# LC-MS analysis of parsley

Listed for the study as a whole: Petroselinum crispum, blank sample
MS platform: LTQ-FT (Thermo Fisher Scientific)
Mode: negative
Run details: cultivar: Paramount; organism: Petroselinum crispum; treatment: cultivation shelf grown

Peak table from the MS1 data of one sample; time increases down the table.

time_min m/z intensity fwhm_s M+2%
17.01 642.1260 1.1e4 91 -
17.01 261.0728 6.6e3 110 -
17.31 812.2658 1.8e4 91 -
17.31 685.1823 1.6e4 146 -
17.31 300.0122 1.2e4 91 -
17.31 274.1042 7.6e3 110 -
17.31 517.7199 6.9e3 184 -
17.31 372.9735 5.3e3 73 -
17.62 470.1505 3.7e5 91 4
17.62 257.0776 2.8e5 73 -
17.62 295.0336 3.5e4 73 -
17.62 310.1139 3.2e4 110 -
17.62 174.0406 1.8e4 110 -
17.62 358.0180 1.4e4 92 -
17.62 308.0984 1.2e4 73 -
17.62 469.1193 7.3e3 73 -
17.62 554.1117 5.3e3 110 -
17.92 661.1840 1.4e4 110 -
18.22 336.1297 1.2e4 110 -
18.84 387.1140 1.7e5 165 -
18.84 431.1033 9.8e3 255 -
18.84 404.1037 9.2e3 129 -
18.84 522.1820 8.7e3 74 -
18.84 487.1783 6.5e3 165 -
18.84 729.2268 6.4e3 110 -
19.45 549.1660 6.4e4 74 -
19.45 643.1724 1.9e4 74 -
19.45 389.1176 6.5e3 129 -
19.45 443.1390 5.1e3 74 -
20.07 547.1869 1.6e4 71 -
20.37 191.0196 2.0e5 71 -
20.37 533.1353 4.7e4 71 -
20.63 584.0683 1.9e4 82 -
20.63 470.0978 8.8e3 203 -
20.94 386.1381 3.6e5 149 -
20.94 473.1508 6.5e4 130 -
20.94 470.1551 4.3e4 96 -
20.94 375.1060 4.2e4 148 -
20.94 485.1979 2.5e4 130 -
20.94 424.1464 2.4e4 114 -
